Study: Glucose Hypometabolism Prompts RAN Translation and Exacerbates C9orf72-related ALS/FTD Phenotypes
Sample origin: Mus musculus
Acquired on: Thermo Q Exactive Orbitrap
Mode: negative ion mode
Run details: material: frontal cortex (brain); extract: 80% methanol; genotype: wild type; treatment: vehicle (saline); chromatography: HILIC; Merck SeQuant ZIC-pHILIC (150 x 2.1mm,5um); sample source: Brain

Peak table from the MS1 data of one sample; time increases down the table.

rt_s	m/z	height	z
524	251.015	2.2e4	-
525	219.014	3.2e5	1
525	254.026	4.0e4	-
525	354.032	3.4e4	-
527	144.030	2.9e5	1
527	338.073	2.1e5	1
527	135.031	1.0e5	-
527	242.043	6.8e4	-
527	215.033	6.3e4	-
527	225.055	3.6e4	-
527	241.080	3.5e4	-
527	284.990	2.6e4	-
528	126.020	1.9e5	-
528	192.033	1.6e5	-
528	300.020	6.7e4	-
528	282.010	6.5e4	-
528	171.077	5.1e4	-
528	132.066	3.2e4	-
528	291.007	2.3e4	-
529	128.005	4.5e4	-
529	253.009	4.4e4	-
529	317.995	3.4e4	-
529	384.060	2.3e4	-
529	268.049	2.3e4	-
530	122.025	1.3e5	-
530	266.015	1.0e5	-
530	218.963	9.6e4	-
530	336.057	8.1e4	-
530	201.004	4.3e4	-
530	365.085	3.1e4	-
532	350.109	1.4e5	1
532	375.033	9.4e4	-
532	311.062	6.2e4	-
532	376.065	5.3e4	-
532	171.020	4.4e4	-
532	110.985	2.8e4	-
532	388.078	2.4e4	-
532	218.030	2.4e4	-
532	138.023	2.4e4	-
533	359.038	1.9e5	-
533	436.964	1.4e5	-
533	267.025	1.3e5	-
533	157.014	1.2e5	-
533	168.078	1.0e5	-
533	349.028	5.1e4	-
533	223.039	2.4e4	-
534	175.025	2.4e5	-
534	395.046	1.3e5	1
534	393.031	8.8e4	-
534	407.046	4.4e4	-
534	214.833	3.0e4	-
534	347.058	2.5e4	-
535	102.019	3.6e5	-
535	137.035	1.6e5	-
535	367.100	4.6e4	-
535	212.835	2.8e4	-
535	139.999	2.3e4	-
537	157.036	2.2e5	-
537	124.986	5.7e4	-
537	255.096	3.6e4	-
537	125.047	2.4e4	-
537	134.025	2.3e4	-
538	155.046	3.0e5	-
538	175.072	4.5e4	-
539	329.018	3.6e5	1
539	215.994	5.2e4	-
539	381.067	4.5e4	-
539	244.067	4.1e4	-
539	345.014	3.0e4	-
539	167.046	2.8e4	-
539	141.023	2.6e4	-
539	313.114	2.3e4	-
540	217.048	1.6e5	-
540	124.986	1.2e5	-
540	363.023	7.4e4	-
540	147.946	6.7e4	-
540	219.045	5.5e4	-
540	132.868	5.1e4	-
540	158.046	4.4e4	-
540	371.136	2.7e4	-
540	122.033	2.5e4	-
542	142.020	1.6e5	-
542	316.034	9.7e4	-
542	124.997	7.2e4	-
542	315.039	7.0e4	-
542	124.956	6.7e4	-
542	169.087	5.3e4	-
542	285.045	5.1e4	-
542	271.105	3.3e4	-
542	381.009	2.9e4	-
542	335.029	2.5e4	-
542	157.062	2.5e4	-
542	124.800	2.2e4	-
543	307.070	3.4e5	1
543	299.955	1.6e5	-
543	206.994	1.0e5	-
543	79.957	6.8e4	-
543	158.040	4.8e4	-
543	227.077	3.2e4	-
543	352.104	2.9e4	-
544	125.991	2.0e5	-
544	300.953	1.9e5	-
544	454.911	8.3e4	-
544	108.996	6.8e4	-
544	272.972	6.8e4	-
544	106.981	6.0e4	-
544	301.023	5.5e4	-
544	288.996	2.7e4	-
544	135.020	2.3e4	-
546	315.003	2.3e5	1
546	383.114	2.0e5	1
546	135.971	2.0e5	-
546	283.035	7.7e4	-
546	202.969	5.9e4	-
546	170.046	3.9e4	-
546	321.043	3.4e4	-
546	358.923	3.3e4	-
546	128.040	3.0e4	-
546	201.088	2.6e4	-
546	132.982	2.4e4	-
547	89.046	1.2e5	-
547	335.065	9.6e4	-
547	239.040	7.8e4	-
547	300.961	3.6e4	-
547	170.833	3.5e4	-
547	134.865	3.3e4	-
547	152.072	2.3e4	-
547	174.077	2.3e4	-
548	365.075	2.3e5	1
548	363.093	5.6e4	-
548	114.031	5.5e4	-
548	305.023	4.9e4	-
548	167.035	3.6e4	-
548	149.944	3.3e4	-
548	246.981	3.2e4	-
548	406.902	2.5e4	-
549	223.020	1.1e5	-
549	125.029	7.2e4	-
549	116.972	3.8e4	-
549	387.026	2.5e4	-
549	97.004	2.4e4	-
551	156.991	2.3e5	-
551	89.003	1.1e5	-
551	156.912	9.1e4	-
551	127.076	7.7e4	-
551	125.900	6.3e4	-
551	124.955	6.2e4	-
551	185.082	4.2e4	-
551	158.910	4.0e4	-
551	258.921	3.5e4	-
551	119.039	3.2e4	-
551	340.924	3.2e4	-
551	333.050	2.7e4	-
551	141.022	2.6e4	-
551	455.097	2.5e4	-
551	138.056	2.2e4	-
552	209.066	6.5e4	-
552	157.087	5.9e4	-
552	159.102	2.5e4	-
553	194.906	2.4e5	-
553	205.083	5.9e4	-
553	243.027	5.8e4	-
553	272.883	5.1e4	-
553	116.929	5.0e4	-
553	276.931	3.8e4	-
553	310.902	3.7e4	-
553	254.961	3.5e4	-
553	328.964	3.2e4	-
553	288.909	3.1e4	-
553	263.012	2.9e4	-
553	209.934	2.7e4	-
553	168.836	2.5e4	-
554	208.934	2.8e5	-
554	232.924	1.4e5	-
554	173.957	1.4e5	1
554	210.931	1.1e5	-
554	154.947	1.1e5	-
554	286.912	8.0e4	-
554	195.906	3.5e4	-
554	233.924	2.7e4	-
556	364.984	6.5e4	-
556	442.962	5.1e4	-
556	336.898	4.7e4	-
556	224.803	4.3e4	-
556	440.947	4.1e4	-
556	292.946	4.1e4	-
556	141.011	2.7e4	-
557	232.979	4.1e5	-
557	381.031	1.2e5	-
557	401.057	1.0e5	-
557	174.954	9.5e4	-
557	233.978	4.4e4	-
557	234.976	3.2e4	-
557	128.030	3.2e4	-
557	378.847	3.1e4	-
557	321.080	2.5e4	-
557	379.015	2.4e4	-
558	383.046	2.1e5	1
558	170.997	1.9e5	-
558	161.009	1.8e5	-
